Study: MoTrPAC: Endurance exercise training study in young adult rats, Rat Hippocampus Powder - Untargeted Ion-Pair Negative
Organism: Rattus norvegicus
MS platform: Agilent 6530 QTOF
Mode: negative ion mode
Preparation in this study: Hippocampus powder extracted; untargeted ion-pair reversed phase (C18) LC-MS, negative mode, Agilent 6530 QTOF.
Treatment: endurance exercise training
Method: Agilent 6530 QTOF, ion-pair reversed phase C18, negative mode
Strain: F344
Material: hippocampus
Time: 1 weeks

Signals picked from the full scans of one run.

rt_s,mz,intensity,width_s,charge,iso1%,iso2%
938,812.583,1.1e3,8,1,54,-
939,925.606,4.6e3,5,1,63,-
939,947.586,3.6e3,5,1,58,-
939,1032.567,3.3e3,7,1,57,24
939,571.338,3.1e3,10,-,-,-
939,1117.543,2.8e3,6,1,50,-
939,629.280,2.7e3,7,1,43,-
939,626.307,2.3e3,9,1,32,-
939,711.285,1.4e3,10,-,-,-
939,567.438,1.2e3,8,-,-,-
939,983.644,1.1e3,8,-,-,-
939,241.218,9.6e2,7,-,-,-
940,572.333,2.0e3,14,1,34,-
940,364.211,1.8e3,5,-,-,-
940,605.455,1.8e3,6,1,59,-
940,361.238,1.4e3,5,-,-,-
940,708.310,1.0e3,9,-,-,-
940,714.257,1.0e3,9,-,-,-
940,957.631,9.8e2,6,1,82,-
941,279.233,4.1e3,5,1,24,-
941,564.366,2.6e3,11,-,-,-
941,433.283,1.9e3,6,-,-,-
941,634.338,1.7e3,10,-,-,-
941,438.297,1.4e3,7,-,-,-
942,567.343,4.1e3,10,-,-,-
942,923.525,1.2e3,17,-,-,-
942,484.278,1.1e3,12,-,-,-
942,822.275,9.7e2,7,-,-,-
943,568.354,2.2e3,15,-,-,-
943,998.169,1.3e3,6,-,-,-
943,737.296,1.1e3,4,-,-,-
944,565.368,1.0e3,10,-,-,-
945,480.310,3.1e3,7,-,-,-
945,627.433,2.0e3,5,-,-,-
945,570.330,1.3e3,9,-,-,-
945,565.288,1.2e3,7,-,-,-
945,1124.207,1.1e3,16,-,-,-
946,540.366,2.6e3,10,1,49,-
946,396.147,1.4e3,6,-,-,-
946,963.516,9.6e2,10,-,-,-
947,670.330,3.6e3,8,-,-,-
947,805.441,3.5e3,6,1,62,28
947,755.307,3.1e3,8,-,-,-
947,1095.216,1.7e3,9,1,40,-
947,472.005,1.4e3,6,-,-,-
947,798.273,1.2e3,11,-,-,-
947,651.079,1.1e3,12,-,-,-
948,840.286,3.3e3,7,1,29,-
948,544.290,1.9e3,9,-,-,-
948,952.404,1.2e3,8,1,78,-
948,112.986,9.7e2,16,-,-,-
949,415.308,1.9e3,4,-,-,-
950,390.310,9.9e2,20,-,-,-
951,506.327,1.8e3,6,-,-,-
951,572.316,1.4e3,4,-,-,-
951,1032.370,1.3e3,11,1,56,-
951,739.312,1.0e3,6,-,-,-
952,569.358,4.5e3,10,-,-,-
952,329.249,2.3e3,7,1,29,-
952,611.369,2.2e3,9,-,-,-
952,566.383,2.1e3,11,1,56,-
952,1082.720,1.0e3,15,-,-,-
952,491.324,9.7e2,6,-,-,-
953,297.153,1.8e3,51,-,-,-
953,715.417,1.8e3,12,1,52,-
953,877.503,1.3e3,7,1,66,-
953,909.267,1.3e3,5,-,-,-
953,701.399,1.3e3,10,-,-,-
954,570.352,1.2e3,13,-,-,-
954,712.438,1.1e3,11,-,-,-
954,824.289,1.0e3,12,-,-,-
955,596.356,1.4e3,12,-,-,-
955,1039.235,1.0e3,18,-,-,-
956,552.352,2.2e3,9,-,-,-
956,610.373,1.1e3,12,-,-,-
957,990.176,4.1e3,6,1,29,-
957,905.198,3.5e3,8,1,27,-
957,562.313,3.4e3,6,1,35,-
957,1160.132,2.4e3,7,1,34,-
957,647.289,1.6e3,5,-,-,-
957,574.332,1.3e3,11,-,-,-
957,961.623,1.0e3,4,-,-,-
958,1075.153,2.6e3,7,1,40,-
958,562.355,1.7e3,7,-,-,-
958,644.315,1.3e3,5,-,-,-
959,1003.672,2.5e3,6,1,69,-
959,1088.650,2.1e3,5,1,55,-
959,415.307,1.5e3,6,-,-,-
959,283.264,1.2e3,14,-,-,-
959,491.322,1.2e3,12,-,-,-
960,749.358,1.6e3,9,-,-,-
960,789.446,1.6e3,6,-,-,-
960,568.361,1.2e3,9,-,-,-
960,931.534,1.1e3,20,-,-,-
960,1051.515,1.1e3,12,-,-,-
960,834.529,1.0e3,7,1,76,-
961,1193.693,3.6e3,7,1,52,29
961,508.341,1.9e3,6,-,-,-
961,752.332,1.9e3,10,-,-,-
961,834.333,1.1e3,9,-,-,-
962,863.574,2.8e3,8,1,47,-
962,305.249,1.7e3,7,-,-,-
962,837.309,1.5e3,6,-,-,-
962,746.383,1.3e3,9,-,-,-
962,948.552,1.0e3,9,-,-,-
963,860.598,2.7e3,6,1,53,-
963,923.863,1.2e3,9,1,75,46
963,700.435,1.2e3,7,-,-,-
964,615.458,4.2e3,6,1,49,-
964,425.188,3.7e3,7,1,17,-
964,618.433,3.3e3,6,1,37,-
964,506.326,2.3e3,8,-,-,-
964,501.242,2.2e3,7,1,34,-
964,811.678,1.8e3,6,1,58,-
964,437.145,1.5e3,8,-,-,-
964,586.219,1.3e3,14,-,-,-
964,510.165,1.2e3,9,-,-,-
964,586.531,1.1e3,6,-,-,-
964,945.576,1.1e3,8,-,-,-
964,589.194,9.9e2,8,-,-,-
965,504.217,3.0e3,9,1,18,-
965,507.192,1.8e3,8,-,-,-
965,583.246,1.1e3,7,-,-,-
966,608.393,4.1e3,10,1,29,-
966,781.322,1.6e3,7,-,-,-
966,866.300,1.5e3,9,1,31,-
967,609.395,1.5e3,7,-,-,-
967,898.507,9.8e2,25,-,-,-
968,696.347,1.6e3,11,-,-,-
968,835.048,9.6e2,16,-,-,-
969,538.490,2.0e3,5,-,-,-
969,609.487,1.2e3,4,-,-,-
969,1121.230,1.1e3,8,-,-,-
969,931.524,1.0e3,67,-,-,-
970,559.471,4.6e3,6,1,47,-
970,804.613,3.7e3,8,-,-,-
970,537.489,3.4e3,7,-,-,-
970,413.269,2.0e3,7,-,-,-
970,830.628,1.5e3,5,-,-,-
970,641.473,1.4e3,6,-,-,-
970,951.276,1.2e3,8,-,-,-
970,671.465,1.2e3,10,-,-,-
971,635.502,4.1e3,6,1,54,-
971,451.204,2.7e3,8,1,30,-
971,463.159,1.4e3,6,-,-,-
971,732.451,1.4e3,9,-,-,-
971,417.245,1.4e3,5,-,-,-
972,445.255,4.3e3,8,1,24,-
972,416.242,3.0e3,7,-,-,-
972,667.490,2.5e3,6,1,42,-
972,530.233,2.1e3,9,1,30,-
972,611.545,1.8e3,10,1,54,-
972,533.208,1.8e3,9,-,-,-
972,889.723,1.3e3,4,-,-,-
972,536.181,1.3e3,7,-,-,-
972,669.458,1.2e3,12,-,-,-
972,426.233,1.1e3,4,-,-,-
973,670.464,2.4e3,7,-,-,-
973,868.064,1.6e3,60,-,-,-
973,527.258,1.4e3,11,-,-,-
973,615.212,1.2e3,8,-,-,-
973,949.881,1.1e3,13,1,83,-
973,1124.208,1.1e3,18,-,-,-
974,736.055,1.0e3,13,-,-,-
977,719.246,4.0e3,6,1,26,-
977,634.270,3.1e3,9,1,35,-
977,974.178,2.8e3,6,1,26,-
977,889.202,2.1e3,8,1,40,-
977,1144.134,1.8e3,6,1,42,-
977,1059.156,1.6e3,8,1,46,-
977,546.317,1.5e3,9,-,-,-
978,804.224,2.5e3,7,1,40,-
978,793.572,1.4e3,9,-,-,-
980,492.321,1.6e3,9,-,-,-
980,933.540,1.5e3,20,1,56,-
980,269.249,1.2e3,6,-,-,-
981,629.448,9.7e2,6,-,-,-
982,953.041,2.2e3,43,-,-,-
982,569.358,1.3e3,14,-,-,-
983,495.301,1.3e3,47,-,-,-
983,490.332,1.2e3,10,-,-,-
983,1049.014,1.0e3,6,2,106,-
983,1077.143,9.9e2,49,-,-,-
984,1122.996,2.2e3,42,-,-,-
984,112.986,1.5e3,7,-,-,-
985,491.328,1.0e3,12,-,-,-
985,888.561,1.0e3,17,-,-,-
986,570.331,1.2e3,17,-,-,-
987,571.854,4.0e3,110,-,-,-
987,1083.722,9.6e2,80,-,-,-
988,307.264,1.6e3,9,-,-,-
988,492.325,1.4e3,4,1,50,-
988,913.581,1.0e3,8,1,88,-
989,869.570,1.5e3,7,-,-,-
989,889.519,1.0e3,22,-,-,-
990,793.533,2.2e3,10,-,-,-
990,861.503,2.1e3,9,1,63,-
990,865.589,1.2e3,14,-,-,-
990,417.325,1.1e3,9,-,-,-
991,1073.010,4.2e3,9,-,-,-
991,1064.025,1.1e3,10,-,-,-
991,1075.015,1.1e3,11,-,-,-
992,729.644,1.1e3,6,-,-,-
992,1157.989,1.0e3,11,2,155,-
993,1083.025,2.7e3,11,2,93,-
993,1115.500,2.7e3,10,2,81,-
993,826.488,9.7e2,41,-,-,-
994,1073.512,4.5e3,9,1,28,-
994,1074.014,2.7e3,10,-,-,-
994,937.578,1.2e3,8,-,-,-
994,995.970,1.0e3,51,-,-,-
994,929.112,1.0e3,33,-,-,-
995,1094.019,1.8e3,10,2,75,-
996,748.486,1.4e3,14,-,-,-
996,781.081,1.0e3,50,-,-,-
997,963.541,1.2e3,27,-,-,-
999,459.333,1.1e3,9,-,-,-
999,492.321,1.1e3,20,-,-,-
1001,822.602,4.1e3,28,-,-,-
1001,141.017,1.5e3,15,-,-,-
1001,572.312,1.0e3,22,-,-,-
1002,1048.477,1.4e3,7,-,-,-
1003,729.630,2.0e3,9,-,-,-
1003,878.557,1.7e3,10,-,-,-
1003,891.536,1.3e3,24,-,-,-
1004,762.582,1.9e3,23,-,-,-
1005,417.322,2.5e3,9,-,-,-
1005,907.542,2.2e3,27,1,41,26
1005,820.598,1.6e3,25,-,-,-
1007,765.554,3.0e3,22,-,-,-
1007,458.331,1.8e3,7,-,-,-
1007,1076.498,1.1e3,40,-,-,-
1008,544.281,2.3e3,17,-,-,-
1008,880.524,1.6e3,54,1,59,-
1010,934.514,1.1e3,36,-,-,-
1011,906.545,2.4e3,58,-,-,-
1011,1094.514,1.3e3,13,-,-,-
1011,1133.451,1.0e3,25,-,-,-
1012,794.542,4.3e3,26,-,-,-
1012,849.536,1.8e3,36,-,-,-
1012,494.329,1.4e3,29,-,-,-
1012,1083.026,1.4e3,11,-,-,-
1012,888.566,1.0e3,9,-,-,-
1013,1062.524,1.3e3,10,-,-,-
1014,766.559,1.5e3,32,-,-,-
1014,957.548,1.0e3,47,-,-,-
1015,484.278,1.6e3,6,-,-,-
1015,1083.524,1.6e3,10,-,-,-
1015,861.633,1.3e3,9,-,-,-
1015,825.603,1.2e3,15,-,-,-
1015,928.542,1.1e3,9,-,-,-
1015,340.208,1.1e3,16,-,-,-
1016,729.595,2.8e3,18,-,-,-
1016,878.517,2.7e3,26,-,-,-
1016,1018.011,2.5e3,8,2,127,-
1016,613.384,1.7e3,7,-,-,-
1016,1054.229,1.1e3,6,-,-,-
1017,903.465,1.0e3,10,2,112,-
1018,794.582,2.9e3,14,-,-,-
1018,850.532,1.3e3,26,-,-,-
1021,431.225,1.7e3,9,-,-,-
1021,639.398,1.6e3,14,1,49,-
1021,759.476,1.5e3,5,1,59,-
1021,538.197,1.5e3,12,-,-,-
1021,931.529,1.4e3,7,-,-,-
1022,529.273,3.6e3,9,-,-,-
1022,425.276,3.3e3,9,-,-,-
1022,649.526,3.2e3,8,1,62,-
1022,613.559,3.2e3,10,1,57,-
1022,535.223,3.1e3,11,1,23,-
1022,756.500,2.2e3,7,1,44,-
1022,734.505,1.9e3,8,1,58,-
1022,617.226,1.8e3,10,1,38,-
1022,359.296,1.7e3,8,-,-,-
1022,753.524,1.7e3,8,-,-,-
1022,873.777,1.5e3,4,-,-,-
1022,611.276,1.4e3,7,-,-,-
1022,636.423,1.0e3,14,-,-,-
1023,1011.856,3.8e3,11,1,69,52
1023,465.175,2.7e3,8,-,-,-
1023,1029.873,2.6e3,14,1,86,53
1023,895.772,2.6e3,7,1,75,-
1023,510.254,2.2e3,13,1,42,-
1023,652.503,2.1e3,8,1,64,-
1023,944.576,1.5e3,15,-,-,-
1023,620.201,1.4e3,12,-,-,-
1023,513.228,1.4e3,7,-,-,-
1023,507.278,1.3e3,13,-,-,-
1023,1042.840,1.1e3,10,-,-,-
1024,429.253,1.4e3,10,-,-,-
1024,1014.815,1.3e3,15,-,-,-
1024,639.404,1.2e3,11,-,-,-
1024,570.330,1.0e3,11,-,-,-
1025,428.252,2.9e3,12,-,-,-
1025,426.278,1.9e3,8,-,-,-
1025,614.251,1.7e3,12,-,-,-
1025,454.221,1.2e3,9,-,-,-
1025,467.174,9.6e2,8,-,-,-
1026,947.970,1.6e3,10,1,76,-
1026,879.519,1.6e3,31,-,-,-
1026,572.316,1.3e3,6,-,-,-
1026,530.275,1.1e3,12,-,-,-
1026,551.031,9.9e2,29,-,-,-
1027,957.475,1.6e3,10,2,89,-
1027,958.964,1.6e3,10,-,-,-
1027,889.524,1.2e3,20,-,-,-
1027,559.958,9.9e2,8,-,-,-
1028,394.257,2.0e3,8,-,-,-
1028,748.608,1.2e3,6,-,-,-
1028,852.500,1.2e3,57,-,-,-
1028,713.620,1.2e3,8,-,-,-
1028,778.583,1.1e3,32,-,-,-
1029,794.545,4.2e3,13,-,-,-
1029,948.473,2.2e3,9,-,-,-
1029,615.532,1.7e3,5,-,-,-
1030,564.346,3.6e3,6,-,-,-
1030,565.347,2.5e3,5,-,-,-
1030,766.548,1.5e3,22,-,-,-
1030,959.462,1.5e3,9,-,-,-
1030,937.478,1.4e3,14,2,98,-
1030,476.259,1.2e3,5,-,-,-
1030,776.590,1.1e3,32,-,-,-
1030,337.236,1.0e3,9,-,-,-
1031,1095.023,4.5e3,9,2,112,-
1031,820.613,2.1e3,14,-,-,-
1031,391.282,1.8e3,8,-,-,-
1031,886.592,1.7e3,14,-,-,-
1031,878.556,1.4e3,12,-,-,-
1031,1076.512,1.3e3,11,-,-,-
1031,1180.000,1.2e3,12,2,110,-
1031,1115.018,1.1e3,10,2,87,-
1031,572.310,9.7e2,4,-,-,-
1032,1158.999,3.1e3,12,2,141,-
1032,1137.513,2.5e3,10,2,98,-
1032,713.627,1.5e3,18,-,-,-
1032,447.334,1.2e3,9,-,-,-
1033,1105.038,2.4e3,8,2,113,-
1034,1065.036,4.3e3,12,-,-,-
1034,825.601,1.3e3,11,-,-,-
1034,902.597,1.1e3,17,-,-,-
1035,446.331,3.6e3,7,-,-,-
1035,850.568,1.5e3,12,-,-,-
1035,910.642,1.1e3,25,1,58,-
1035,737.525,1.0e3,8,-,-,-
1036,409.311,3.3e3,8,-,-,-
1036,878.514,2.1e3,20,-,-,-
1036,707.561,1.1e3,8,-,-,-
1036,963.529,1.1e3,12,-,-,-
1037,819.592,3.7e3,52,-,-,-
1037,744.615,1.6e3,11,-,-,-
1037,561.358,1.1e3,13,-,-,-
1037,410.162,1.0e3,47,-,-,-
1038,472.347,3.2e3,7,1,38,-
1038,813.582,1.3e3,8,-,-,-
1038,901.591,1.2e3,38,-,-,-
1038,415.334,1.0e3,11,-,-,-
1038,881.529,9.9e2,17,-,-,-
1040,862.573,1.4e3,11,-,-,-
1040,879.516,1.1e3,10,-,-,-
1040,305.023,1.1e3,9,-,-,-
1041,863.485,1.8e3,10,-,-,-
1041,1087.525,1.2e3,10,-,-,-
1041,814.583,1.0e3,9,-,-,-
1042,209.949,2.9e3,58,-,-,-
1043,427.322,2.3e3,8,-,-,-
1043,725.629,1.3e3,10,-,-,-
1043,863.594,1.3e3,15,-,-,-
1043,836.613,1.2e3,11,-,-,-
1043,941.607,1.1e3,18,-,-,-
1044,840.490,1.2e3,6,-,-,-
1044,858.560,1.0e3,19,-,-,-
1045,925.559,1.3e3,23,-,-,-
1046,297.153,2.4e3,18,-,-,-
1047,1016.599,1.1e3,23,-,-,-
1048,797.557,1.3e3,22,-,-,-
